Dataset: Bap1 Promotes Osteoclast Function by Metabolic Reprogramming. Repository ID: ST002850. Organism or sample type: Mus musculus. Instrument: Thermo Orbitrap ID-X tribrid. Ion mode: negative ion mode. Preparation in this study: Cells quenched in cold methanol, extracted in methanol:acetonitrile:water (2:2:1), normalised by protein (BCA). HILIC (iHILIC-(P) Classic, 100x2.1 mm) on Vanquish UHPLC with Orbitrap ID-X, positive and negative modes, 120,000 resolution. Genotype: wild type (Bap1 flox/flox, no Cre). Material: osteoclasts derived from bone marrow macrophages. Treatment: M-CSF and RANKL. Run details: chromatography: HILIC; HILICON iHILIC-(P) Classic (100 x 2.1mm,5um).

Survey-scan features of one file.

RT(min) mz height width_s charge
13.09 570.848 2.0e3 48 -
13.12 96.970 1.4e4 29 -
13.12 116.035 1.1e4 10 -
13.12 135.045 1.1e4 12 -
13.12 99.009 1.7e3 33 -
13.16 128.035 2.8e4 17 -
13.16 101.024 1.9e4 25 -
13.16 123.902 1.2e4 21 -
13.16 91.030 1.2e4 12 -
13.16 97.041 9.7e3 21 -
13.16 93.019 4.5e3 14 -
13.16 114.936 4.3e3 21 -
13.16 172.063 2.1e3 46 -
13.19 134.047 1.7e4 29 -
13.19 141.021 3.0e3 52 -
13.22 112.052 2.0e4 25 -
13.22 116.035 1.2e4 21 1
13.25 113.036 8.8e3 52 -
13.25 96.977 5.0e3 27 -
13.25 93.019 3.7e3 19 -
13.25 141.019 1.6e3 121 -
13.28 101.024 1.6e4 6 -
13.28 115.051 1.2e4 17 -
13.32 89.024 4.0e4 27 -
13.32 177.067 1.6e3 101 -
13.35 121.030 7.4e3 8 -
13.35 114.936 4.1e3 21 -
13.41 128.035 2.7e4 6 -
13.41 130.087 2.2e4 27 -
13.41 135.045 1.2e4 25 -
13.41 95.980 8.0e3 64 -
13.41 156.951 1.6e3 31 -
13.45 83.025 3.6e4 14 -
13.45 94.993 1.8e4 35 -
13.48 89.024 3.8e4 6 -
13.48 121.041 1.9e4 39 -
13.48 156.945 8.7e3 37 -
13.48 173.497 4.3e3 41 -
13.57 116.035 1.1e4 10 -
13.57 86.975 5.0e3 107 -
13.61 96.970 1.4e4 21 -
13.61 91.030 1.1e4 21 -
13.64 196.939 3.8e4 10 -
13.64 128.035 2.7e4 14 -
13.67 112.986 3.9e4 58 -
13.70 116.928 1.5e4 17 -
13.70 155.002 1.3e4 14 -
13.70 88.004 8.7e3 15 -
13.70 93.019 4.0e3 21 -
13.70 78.959 3.3e3 8 -
13.74 100.986 3.3e4 14 -
13.74 112.052 2.0e4 29 -
13.74 101.025 1.9e4 12 1
13.74 96.970 1.4e4 82 -
13.74 124.040 9.0e3 123 1
13.74 127.015 8.5e3 118 -
13.74 374.878 3.0e3 62 -
13.77 130.087 2.0e4 21 -
13.77 166.054 1.2e4 87 -
13.77 135.045 1.2e4 21 -
13.77 113.036 7.9e3 19 -
13.77 174.952 2.2e3 53 -
13.77 133.052 1.9e3 93 -
13.80 116.072 1.1e4 15 -
13.83 121.041 1.6e4 10 -
13.83 87.004 1.8e3 105 -
13.86 216.925 1.8e4 103 -
13.86 111.020 9.0e3 21 -
13.86 174.962 2.7e3 60 -
13.90 78.959 2.8e3 10 -
13.93 121.041 1.8e4 10 -
13.93 101.025 1.7e4 12 -
13.97 128.035 2.7e4 20 -
13.97 194.906 1.5e4 150 -
14.00 130.087 2.1e4 8 -
14.00 173.496 4.4e3 39 -
14.03 89.024 4.0e4 39 -
14.03 112.052 2.0e4 23 -
14.03 116.035 1.4e4 25 1
14.03 172.063 1.7e3 43 -
14.06 121.029 1.0e4 57 -
14.06 113.036 8.6e3 12 -
14.06 151.061 3.6e3 54 -
14.06 256.918 2.7e3 109 -
14.06 78.959 2.7e3 17 -
14.09 82.041 9.1e3 18 -
14.09 80.965 8.1e3 55 -
14.09 156.950 2.0e3 113 -
14.09 91.024 1.7e3 31 -
14.13 148.040 1.2e4 158 -
14.13 124.040 9.6e3 35 -
14.13 93.019 4.2e3 20 -
14.16 115.051 1.4e4 16 -
14.19 83.025 4.5e4 22 -
14.22 89.024 4.2e4 18 -
14.22 144.975 2.3e4 25 -
14.22 130.087 2.1e4 43 -
14.22 103.040 6.1e3 60 -
14.26 83.025 4.3e4 14 -
14.26 128.035 2.7e4 12 -
